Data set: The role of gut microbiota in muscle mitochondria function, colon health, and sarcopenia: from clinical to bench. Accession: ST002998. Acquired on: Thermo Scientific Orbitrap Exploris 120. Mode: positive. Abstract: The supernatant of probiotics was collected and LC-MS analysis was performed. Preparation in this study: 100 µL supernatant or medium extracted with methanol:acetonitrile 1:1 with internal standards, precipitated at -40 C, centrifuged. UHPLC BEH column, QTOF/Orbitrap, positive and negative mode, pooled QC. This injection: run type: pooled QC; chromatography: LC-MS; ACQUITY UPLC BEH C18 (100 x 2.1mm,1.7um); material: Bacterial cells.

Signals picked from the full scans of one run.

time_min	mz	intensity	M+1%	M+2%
2.43	197.1	7.0e5	-	-
2.43	417.3	7.0e5	-	-
2.43	155.1	6.2e5	-	-
2.44	393.2	6.2e6	25	-
2.44	763.4	1.2e6	-	-
2.44	391.2	6.9e5	-	-
2.44	130.1	4.8e5	-	-
2.45	548.3	2.0e6	-	-
2.45	306.1	1.7e6	-	-
2.45	573.0	1.3e6	-	-
2.45	807.5	1.3e6	-	-
2.45	639.3	1.1e6	-	-
2.45	181.1	7.0e5	-	-
2.45	701.4	6.9e5	-	-
2.45	859.5	6.8e5	-	-
2.45	763.9	6.2e5	-	-
2.45	851.0	6.1e5	-	-
2.45	860.0	4.8e5	-	-
2.47	221.1	3.2e6	-	-
2.47	274.2	1.7e6	-	-
2.48	395.2	6.3e5	-	-
2.49	216.1	3.4e6	-	-
2.49	199.1	3.3e6	-	-
2.49	99.1	2.7e6	-	-
2.49	483.2	2.2e6	-	-
2.49	314.2	2.0e6	-	-
2.49	457.2	1.7e6	-	-
2.49	287.2	1.3e6	-	-
2.49	176.1	5.2e5	-	-
2.49	381.2	4.6e5	-	-
2.50	116.1	1.7e6	-	-
2.50	754.4	1.2e6	49	-
2.50	530.3	1.1e6	-	-
2.50	173.1	6.6e5	-	-
2.50	576.3	5.3e5	-	-
2.50	864.5	4.8e5	-	-
2.51	276.1	4.3e6	-	-
2.51	431.2	3.1e6	25	-
2.51	655.4	2.9e6	-	-
2.51	350.2	2.8e6	-	-
2.51	747.4	2.3e6	54	-
2.51	960.5	8.8e5	60	-
2.51	366.2	8.7e5	-	-
2.51	334.1	8.6e5	-	-
2.51	453.2	6.6e5	-	-
2.51	851.5	6.0e5	-	-
2.52	558.0	3.8e6	-	-
2.52	251.1	3.1e6	-	-
2.52	511.3	1.8e6	-	-
2.52	246.2	1.7e6	-	-
2.52	734.4	1.3e6	-	-
2.52	837.5	8.9e5	-	-
2.52	837.0	8.7e5	-	-
2.52	816.0	6.3e5	-	-
2.53	613.4	5.3e6	-	-
2.53	791.5	5.1e6	42	-
2.53	936.6	4.7e6	59	-
2.53	631.1	4.3e6	-	-
2.53	423.2	3.6e6	-	-
2.53	645.7	2.9e6	-	-
2.53	215.1	2.4e6	-	-
2.53	344.2	1.9e6	20	-
2.53	916.1	1.7e6	-	-
2.53	91.8	1.7e6	-	-
2.53	94.2	1.3e6	-	-
2.53	373.2	1.3e6	-	-
2.53	262.1	1.1e6	-	-
2.53	677.4	6.4e5	-	-
2.53	581.0	6.1e5	-	-
2.54	127.1	5.9e6	7	5
2.54	616.4	5.1e6	-	-
2.54	645.1	4.9e6	25	-
2.54	937.1	4.2e6	26	-
2.54	645.4	4.1e6	-	-
2.54	958.6	2.7e6	54	-
2.54	269.2	2.4e6	-	-
2.54	799.5	1.7e6	49	-
2.54	392.2	1.4e6	-	-
2.54	463.3	1.4e6	49	-
2.54	859.0	8.8e5	-	-
2.54	96.7	7.9e5	-	-
2.54	1011.6	6.7e5	-	-
2.54	532.3	5.8e5	-	-
2.54	201.1	5.0e5	-	-
2.55	227.1	3.9e6	-	-
2.55	790.4	3.7e6	-	-
2.55	649.3	3.2e6	-	-
2.55	659.7	2.9e6	27	-
2.55	182.1	2.9e6	-	-
2.55	660.1	2.9e6	-	-
2.55	443.2	2.7e6	23	-
2.55	959.1	2.5e6	-	-
2.55	981.1	1.4e6	34	-
2.55	413.3	1.2e6	24	-
2.55	578.3	1.1e6	22	-
2.55	193.1	9.7e5	-	-
2.55	1002.6	9.2e5	51	-
2.55	94.3	9.1e5	-	-
2.55	239.1	6.4e5	-	-
2.55	223.1	5.0e5	-	-
2.56	915.1	6.6e6	-	-
2.56	217.1	4.3e6	-	-
2.56	516.3	2.6e6	-	-
2.56	674.4	2.2e6	21	-
2.56	194.2	1.8e6	-	-
2.56	674.7	1.8e6	-	-
2.56	980.6	1.5e6	64	-
2.56	689.1	1.1e6	-	-
2.56	185.1	1.1e6	-	-
2.56	222.2	9.6e5	-	-
2.56	1003.1	8.1e5	-	-
2.56	155.1	7.3e5	-	-
2.56	427.2	5.2e5	-	-
2.58	581.4	2.1e6	-	-
2.58	300.2	1.7e6	-	-
2.58	689.8	1.0e6	-	-
2.58	695.4	6.2e5	-	-
2.59	393.2	5.8e6	19	-
2.59	288.2	3.6e6	-	-
2.59	187.1	2.8e6	-	-
2.59	320.2	2.3e6	21	-
2.59	660.4	1.7e6	-	-
2.59	421.2	1.3e6	-	-
2.59	310.2	1.2e6	-	-
2.59	524.3	1.0e6	40	-
2.59	726.4	7.9e5	40	-
2.59	540.3	7.7e5	-	-
2.59	665.3	7.4e5	-	-
2.59	171.1	5.3e5	-	-
2.60	268.1	6.7e6	-	-
2.60	609.4	3.2e6	43	-
2.60	301.2	1.7e6	-	-
2.60	514.3	1.2e6	-	-
2.60	560.3	1.2e6	-	-
2.60	573.3	9.8e5	-	-
2.60	990.5	9.8e5	-	-
2.60	465.2	9.4e5	-	-
2.60	425.2	8.5e5	-	-
2.60	165.1	8.2e5	-	-
2.60	774.4	8.1e5	-	-
2.61	382.2	5.6e6	18	-
2.61	304.2	5.5e6	19	-
2.61	259.2	3.9e6	-	-
2.61	379.2	3.6e6	17	29
2.61	742.4	3.1e6	43	-
2.61	338.2	2.9e6	14	-
2.61	509.3	2.5e6	30	-
2.61	489.3	2.5e6	-	-
2.61	389.2	2.4e6	-	-
2.61	72.1	2.3e6	-	-
2.61	643.4	2.2e6	43	-
2.61	326.2	2.0e6	-	-
2.61	440.3	2.0e6	17	-
2.61	678.4	2.0e6	-	-
2.61	417.2	1.8e6	20	-
2.61	139.1	1.5e6	-	-
2.61	247.1	1.5e6	-	-
2.61	403.2	1.4e6	-	-
2.61	788.5	1.4e6	-	-
2.61	311.2	1.4e6	-	-
2.61	273.1	1.3e6	-	-
2.61	484.3	1.2e6	-	-
2.61	523.2	1.1e6	-	-
2.61	333.2	1.1e6	-	-
2.61	299.2	1.1e6	-	-
2.61	174.1	1.0e6	-	-
2.61	270.1	1.0e6	-	-
2.61	272.2	9.5e5	-	-
2.61	312.2	8.1e5	-	-
2.61	411.3	7.8e5	-	-
2.61	276.1	7.3e5	-	-
2.61	505.3	7.2e5	-	-
2.61	402.2	7.2e5	-	-
2.61	451.2	5.9e5	-	-
2.61	275.2	5.7e5	-	-
2.61	547.3	5.1e5	-	-
2.62	149.1	7.2e6	-	-
2.62	458.2	2.9e6	22	-
2.62	103.1	2.6e6	-	-
2.62	602.3	2.3e6	33	-
2.62	262.1	1.4e6	-	-
2.62	366.2	8.2e5	-	-
2.62	107.0	8.0e5	-	-
2.62	472.3	7.5e5	-	-
2.62	264.1	7.4e5	-	-
2.62	313.1	7.1e5	-	-
2.62	367.2	5.9e5	-	-
2.62	85.1	5.2e5	-	-
2.62	267.1	5.1e5	-	-
2.63	292.1	3.2e6	-	-
2.63	153.1	2.4e6	-	-
2.63	661.4	1.3e6	-	-
2.63	277.2	1.3e6	-	-
2.63	569.3	1.1e6	-	-
2.63	279.1	8.7e5	-	-
2.63	718.8	5.0e5	-	-
2.63	478.2	4.6e5	-	-
2.64	242.1	2.5e6	-	-
2.64	456.3	1.6e6	47	-
2.64	237.1	1.5e6	-	-
